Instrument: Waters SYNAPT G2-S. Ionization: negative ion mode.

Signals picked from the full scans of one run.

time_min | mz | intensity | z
8.21 | 295.116 | 6.4e2 | -
8.21 | 100.925 | 6.1e2 | -
8.21 | 816.376 | 5.6e2 | -
8.21 | 793.424 | 5.3e2 | 1
8.21 | 835.432 | 4.5e2 | -
8.21 | 381.222 | 3.5e2 | -
8.21 | 438.220 | 3.3e2 | -
8.21 | 254.955 | 3.1e2 | -
8.21 | 640.274 | 3.0e2 | -
8.21 | 796.398 | 2.6e2 | -
8.21 | 395.202 | 2.5e2 | -
8.27 | 599.310 | 1.3e3 | 1
8.27 | 291.194 | 1.2e3 | -
8.27 | 511.210 | 6.5e2 | 2
8.27 | 816.369 | 5.8e2 | -
8.27 | 317.208 | 5.6e2 | -
8.27 | 256.845 | 3.2e2 | -
8.27 | 233.116 | 2.6e2 | -
8.33 | 367.208 | 3.2e3 | 1
8.33 | 330.171 | 1.3e3 | -
8.33 | 487.229 | 9.2e2 | -
8.33 | 459.232 | 6.3e2 | -
8.33 | 435.194 | 5.5e2 | -
8.33 | 673.383 | 5.1e2 | 1
8.33 | 153.018 | 4.1e2 | -
8.33 | 327.160 | 3.6e2 | -
8.41 | 363.211 | 2.5e3 | -
8.41 | 431.162 | 1.2e3 | -
8.41 | 269.210 | 1.1e3 | -
8.41 | 434.234 | 6.8e2 | -
8.41 | 261.041 | 5.0e2 | -
8.41 | 837.349 | 4.7e2 | 1
8.41 | 477.215 | 4.1e2 | -
8.47 | 263.126 | 2.7e3 | -
8.47 | 815.371 | 1.8e3 | -
8.47 | 799.339 | 5.7e2 | -
8.47 | 401.153 | 5.6e2 | -
8.47 | 515.114 | 5.6e2 | -
8.47 | 230.994 | 5.1e2 | -
8.47 | 289.141 | 4.2e2 | -
8.47 | 322.043 | 2.4e2 | -
8.55 | 815.367 | 1.0e3 | -
8.55 | 255.231 | 8.7e2 | -
8.55 | 614.323 | 8.7e2 | -
8.55 | 361.196 | 8.1e2 | -
8.55 | 419.251 | 7.3e2 | -
8.55 | 619.277 | 4.8e2 | -
8.55 | 597.283 | 4.7e2 | -
8.55 | 532.294 | 4.1e2 | -
8.55 | 747.384 | 3.0e2 | -
8.55 | 432.190 | 2.7e2 | -
8.55 | 196.904 | 2.1e2 | -
8.61 | 121.029 | 2.7e3 | 1
8.61 | 777.356 | 1.8e3 | 1
8.61 | 452.272 | 1.8e3 | 1
8.61 | 810.385 | 7.1e2 | 1
8.61 | 253.049 | 6.7e2 | -
8.61 | 663.265 | 5.4e2 | -
8.61 | 449.218 | 4.2e2 | -
8.61 | 371.202 | 3.4e2 | -
8.69 | 433.231 | 2.5e3 | -
8.69 | 321.172 | 1.2e3 | -
8.69 | 435.245 | 9.8e2 | -
8.69 | 568.322 | 5.6e2 | -
8.69 | 467.191 | 4.3e2 | -
8.69 | 807.367 | 4.1e2 | -
8.69 | 174.863 | 4.1e2 | -
8.69 | 321.206 | 3.3e2 | -
8.69 | 349.212 | 3.2e2 | -
8.69 | 113.989 | 2.0e2 | -
8.75 | 345.168 | 1.9e3 | -
8.75 | 423.165 | 1.7e3 | -
8.75 | 809.382 | 1.7e3 | 1
8.75 | 437.128 | 1.1e3 | -
8.75 | 459.108 | 1.0e3 | -
8.75 | 527.094 | 4.9e2 | -
8.75 | 225.062 | 4.0e2 | -
8.75 | 831.363 | 4.0e2 | -
8.81 | 395.148 | 1.2e3 | -
8.81 | 377.241 | 8.8e2 | -
8.81 | 533.224 | 7.8e2 | -
8.81 | 361.162 | 5.3e2 | -
8.81 | 616.347 | 4.8e2 | -
8.81 | 425.168 | 2.5e2 | -
8.89 | 415.168 | 2.2e3 | -
8.89 | 409.259 | 4.6e2 | -
8.89 | 664.268 | 3.4e2 | -
8.89 | 259.099 | 3.4e2 | -
8.89 | 354.172 | 2.6e2 | -
8.94 | 437.262 | 1.4e3 | -
8.94 | 379.139 | 6.3e2 | -
8.94 | 328.900 | 5.4e2 | -
8.94 | 419.248 | 4.9e2 | -
8.94 | 579.276 | 3.8e2 | -
9.02 | 791.372 | 1.4e3 | 1
9.02 | 279.161 | 1.4e3 | 1
9.02 | 359.182 | 1.1e3 | -
9.02 | 192.928 | 4.7e2 | -
9.02 | 395.252 | 3.6e2 | -
9.02 | 439.304 | 3.3e2 | -
9.08 | 397.163 | 9.7e2 | -
9.08 | 313.108 | 8.5e2 | -
9.08 | 598.300 | 4.3e2 | -
9.08 | 457.181 | 2.9e2 | -
9.08 | 377.158 | 2.9e2 | -
9.16 | 507.266 | 3.0e3 | 1
9.16 | 509.281 | 6.5e2 | -
9.16 | 747.384 | 5.4e2 | -
9.22 | 673.311 | 2.3e3 | 1
9.22 | 455.183 | 6.2e2 | -
9.22 | 437.179 | 4.3e2 | -
9.22 | 201.988 | 3.8e2 | -
9.28 | 104.954 | 4.5e2 | -
9.28 | 323.165 | 3.2e2 | -
9.28 | 504.266 | 2.8e2 | -
9.36 | 165.978 | 2.8e3 | -
9.36 | 271.226 | 2.0e3 | -
9.36 | 427.175 | 1.9e3 | -
9.36 | 395.239 | 1.5e3 | -
9.36 | 425.158 | 1.1e3 | -
9.36 | 333.005 | 9.9e2 | -
9.36 | 154.947 | 5.8e2 | -
9.36 | 177.902 | 3.5e2 | -
9.36 | 225.112 | 2.9e2 | -
9.42 | 194.905 | 2.6e3 | 1
9.42 | 111.009 | 4.4e2 | -
9.42 | 172.957 | 4.1e2 | -
9.42 | 202.982 | 3.0e2 | -
9.50 | 451.195 | 1.5e3 | 1
9.50 | 114.934 | 1.2e3 | -
9.50 | 378.272 | 1.0e3 | -
9.50 | 188.986 | 9.1e2 | -
9.50 | 341.105 | 8.6e2 | -
9.50 | 191.019 | 8.0e2 | -
9.50 | 313.172 | 6.2e2 | -
9.50 | 183.011 | 5.4e2 | -
9.50 | 134.061 | 4.3e2 | -
9.50 | 360.126 | 4.2e2 | -
9.50 | 172.097 | 3.9e2 | -
9.50 | 677.418 | 3.9e2 | -
9.50 | 473.276 | 3.4e2 | -
9.50 | 109.029 | 3.0e2 | -
9.50 | 337.204 | 2.9e2 | -
9.56 | 216.853 | 1.2e3 | 1
9.56 | 118.927 | 1.2e3 | -
9.56 | 457.310 | 1.2e3 | -
9.56 | 124.007 | 1.1e3 | -
9.56 | 348.999 | 1.1e3 | -
9.56 | 249.112 | 7.2e2 | -
9.56 | 455.243 | 5.1e2 | -
9.56 | 442.889 | 5.0e2 | -
9.56 | 272.883 | 5.0e2 | -
9.56 | 204.980 | 5.0e2 | -
9.56 | 199.850 | 4.3e2 | -
9.56 | 264.854 | 4.3e2 | -
9.56 | 307.189 | 3.7e2 | -
9.56 | 782.726 | 3.5e2 | -
9.56 | 196.097 | 3.4e2 | -
9.56 | 167.974 | 3.4e2 | -
9.56 | 747.453 | 2.8e2 | -
9.56 | 232.923 | 2.7e2 | -
9.56 | 243.062 | 2.6e2 | -
9.64 | 274.883 | 1.6e3 | 1
9.64 | 306.916 | 1.4e3 | -
9.64 | 206.897 | 1.1e3 | -
9.64 | 342.869 | 1.1e3 | -
9.64 | 222.839 | 8.0e2 | -
9.64 | 271.061 | 6.7e2 | -
9.64 | 256.844 | 6.7e2 | -
9.64 | 230.996 | 6.5e2 | -
9.64 | 691.528 | 6.3e2 | -
9.64 | 426.828 | 6.2e2 | -
9.64 | 678.795 | 5.7e2 | -
9.64 | 184.097 | 5.5e2 | -
9.64 | 157.036 | 4.9e2 | -
9.64 | 337.035 | 3.9e2 | -
9.64 | 265.872 | 3.8e2 | -
9.64 | 740.833 | 3.6e2 | -
9.64 | 646.757 | 3.6e2 | -
9.64 | 239.066 | 3.4e2 | -
9.64 | 142.997 | 3.3e2 | -
9.64 | 212.001 | 3.3e2 | -
9.64 | 371.205 | 2.8e2 | -
9.64 | 317.947 | 2.8e2 | -
9.64 | 262.977 | 2.7e2 | -
9.64 | 332.842 | 2.7e2 | -
9.64 | 386.233 | 2.2e2 | -
9.70 | 377.269 | 3.1e3 | -
9.70 | 365.229 | 3.1e3 | -
9.70 | 306.821 | 8.3e2 | -
9.70 | 410.855 | 6.4e2 | -
9.70 | 594.834 | 6.4e2 | -
9.70 | 331.265 | 5.9e2 | -
9.70 | 526.847 | 5.7e2 | -
9.70 | 166.981 | 4.3e2 | -
9.70 | 830.730 | 3.8e2 | -
9.70 | 662.818 | 3.8e2 | -
9.70 | 730.718 | 3.4e2 | -
9.70 | 516.815 | 3.1e2 | -
9.70 | 147.067 | 3.0e2 | -
